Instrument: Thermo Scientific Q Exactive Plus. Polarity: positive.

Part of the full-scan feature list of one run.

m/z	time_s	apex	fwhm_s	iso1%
548.2998	716	8.8e5	2	-
562.9769	716	8.2e5	5	91
99.0136	716	7.5e5	6	-
651.0291	716	7.3e5	6	131
614.1036	716	6.8e5	3	-
533.9607	716	6.4e5	3	-
624.8593	716	6.4e5	3	-
625.1096	716	6.3e5	5	-
601.3290	716	6.1e5	3	-
647.3746	716	7.1e5	7	-
500.3792	717	4.9e6	9	38
611.9967	717	1.2e6	4	-
392.3154	717	1.2e6	3	-
490.2826	717	1.0e6	4	-
582.6459	717	8.8e5	4	-
743.7398	717	8.0e5	5	-
754.3847	717	6.6e5	5	-
710.3597	717	6.5e5	9	-
97.4240	718	4.6e6	3	-
568.2018	718	1.7e6	3	-
670.3635	718	1.7e6	5	-
596.9871	718	1.6e6	4	-
626.3378	718	1.6e6	2	94
632.4569	718	1.5e6	4	-
514.3582	718	1.4e6	7	-
691.4004	718	1.2e6	7	42
685.3727	718	1.1e6	3	-
699.7136	718	1.1e6	5	-
694.6436	718	9.7e5	4	-
724.4068	718	9.2e5	6	-
650.8698	718	8.9e5	4	-
544.4049	718	8.6e5	6	-
715.0579	718	8.4e5	2	-
744.4120	718	8.4e5	5	-
710.0642	718	7.7e5	6	-
88.0757	718	7.5e5	9	-
672.6309	718	6.5e5	6	-
716.4040	719	1.8e6	6	-
559.3220	719	1.2e6	5	-
99.0136	719	1.0e6	4	-
415.3203	719	9.6e5	4	-
187.1263	719	8.7e5	113	-
555.3171	719	7.4e5	5	-
409.2943	720	2.9e6	2	-
391.2841	720	2.6e6	4	-
118.0861	720	1.6e6	47	-
110.5216	720	1.3e6	8	-
260.2580	720	1.7e6	4	-
440.2850	720	8.6e5	9	-
673.3903	720	6.1e5	7	-
100.0756	720	6.1e5	98	-
111.0201	721	3.6e6	9	-
132.1018	721	6.5e5	91	-
313.2372	721	6.1e5	4	-
389.2682	722	6.6e5	4	-
764.5350	722	6.4e5	3	-
338.2168	723	1.6e6	4	-
302.2687	723	9.0e5	2	-
413.2975	723	8.9e5	3	-
107.5172	723	6.6e5	64	-
426.3056	723	3.4e6	5	23
409.2793	723	1.1e6	5	-
457.3237	723	1.0e6	4	-
435.3111	723	8.5e5	4	50
479.3371	724	7.9e5	5	42
470.3320	724	6.0e5	4	-
456.3679	725	4.2e6	3	29
385.3098	725	3.4e6	3	30
135.0803	725	2.1e6	6	-
421.3309	725	1.1e6	3	-
501.3503	725	6.8e5	4	-
107.0854	725	6.6e5	6	-
288.2532	726	3.3e6	5	23
498.3632	727	1.9e6	7	26
353.2474	727	6.0e5	3	-
450.3788	727	1.8e6	3	-
494.4048	727	1.3e6	3	-
254.2479	727	6.8e5	2	-
485.2678	728	1.1e6	3	-
410.2745	728	6.7e5	5	14
473.3623	729	1.0e6	2	-
455.3517	729	9.7e5	2	-
300.2897	730	1.5e6	2	-
431.3155	730	8.9e5	5	-
332.3159	731	2.4e6	3	-
99.0136	731	1.5e6	12	-
357.2788	731	7.3e5	2	-
461.1440	732	2.3e6	2	-
478.1704	732	2.0e6	5	-
443.1334	732	1.5e6	3	-
412.3056	732	8.8e5	3	43
410.2897	733	2.0e6	3	-
468.3316	734	4.3e6	3	27
871.5011	734	4.1e6	3	55
463.2137	734	2.5e6	4	25
504.2403	734	2.3e6	4	28
246.1215	734	2.0e6	3	24
436.2543	734	1.5e6	2	-
97.4243	734	1.0e6	5	-
794.1912	734	8.0e5	5	-
794.4421	734	7.7e5	2	-
105.0697	734	7.5e5	4	-
431.2764	734	7.1e5	4	-
772.1800	734	6.8e5	6	-
703.3949	734	6.5e5	3	-
665.3766	734	6.0e5	3	-
805.1978	734	6.0e5	3	-
91.0541	734	6.0e5	5	-
119.0855	734	5.9e5	4	-
200.2372	734	2.2e6	5	-
750.1650	734	8.9e5	5	-
750.4156	734	8.7e5	4	-
739.4100	734	7.5e5	5	-
415.3205	734	6.6e5	5	-
695.1322	735	1.2e6	3	-
706.1394	735	1.0e6	2	-
706.3891	735	7.2e5	4	-
694.8817	735	6.7e5	5	-
450.3211	736	2.5e6	3	-
256.2635	736	2.1e6	3	-
432.3102	736	1.9e6	2	-
390.2631	736	1.3e6	3	-
673.3711	736	9.7e5	3	-
662.1130	736	8.9e5	2	-
673.1200	736	8.8e5	2	-
683.8753	736	7.1e5	3	114
356.2793	737	4.1e6	3	-
424.2903	737	9.8e5	5	-
651.1067	737	8.4e5	3	-
687.6209	737	8.1e5	3	-
676.8654	737	6.0e5	3	-
344.2793	738	2.0e6	3	-
773.7434	738	9.1e5	7	112
788.4190	738	7.0e5	5	160
383.3304	738	4.0e6	3	28
401.3411	738	3.9e6	4	31
419.3516	738	2.4e6	2	27
744.3925	738	1.1e6	4	138
759.0683	738	8.4e5	3	145
105.0697	738	8.2e5	3	-
793.4136	738	7.4e5	4	-
389.2681	738	7.1e5	5	-
423.3617	738	6.1e5	4	-
339.2680	739	5.0e6	3	-
399.3253	739	3.5e6	3	28
417.3360	739	3.0e6	4	25
488.2450	739	2.8e6	4	30
529.2714	739	2.1e6	2	34
382.2948	739	1.9e6	3	-
685.6919	739	1.8e6	5	94
700.3670	739	1.7e6	3	110
647.2517	739	1.7e6	3	-
715.0421	739	1.6e6	3	130
729.7173	739	1.6e6	3	98
615.3137	739	1.5e6	2	-
302.2687	739	1.3e6	3	-
431.2762	739	1.3e6	2	-
332.3157	739	1.1e6	3	-
563.3759	739	1.0e6	5	-
763.7276	739	1.0e6	3	75
646.4727	739	1.0e6	4	-
381.3148	739	9.3e5	2	-
304.2842	739	8.9e5	3	-
749.0528	739	8.6e5	5	97
690.4989	739	8.3e5	4	-
247.1292	739	7.9e5	3	-
172.1695	739	7.1e5	5	-
453.3567	739	7.0e5	5	-
435.3465	739	6.9e5	4	-
778.7381	739	6.3e5	4	-
470.3834	740	2.1e6	8	-
671.0164	740	1.8e6	3	105
572.3999	740	1.6e6	8	25
244.2635	740	1.5e6	3	-
953.4812	740	8.4e5	2	101
719.7020	740	7.8e5	4	79
602.4466	740	7.7e5	5	44
734.3790	740	7.1e5	4	128
415.3203	740	6.9e5	4	-
316.2845	741	3.1e6	3	20
249.1486	741	2.6e6	3	-
267.1591	741	2.3e6	2	-
541.3937	741	2.2e6	7	33
656.3414	741	1.7e6	4	103
359.0759	741	1.4e6	2	-
887.4421	741	1.4e6	5	91
909.4557	741	1.3e6	3	84
641.6660	741	1.3e6	3	111
690.3516	741	1.2e6	3	93
705.3611	741	1.1e6	3	-
256.5356	741	1.0e6	2	-
464.3320	741	1.0e6	4	49
931.9702	741	9.7e5	3	-
193.0493	741	9.1e5	5	-
442.3186	741	8.9e5	4	53
486.3448	741	8.6e5	5	46
675.6762	741	8.6e5	3	132
508.3579	741	8.3e5	4	54
552.3839	741	6.9e5	4	-
530.3709	741	6.7e5	5	60
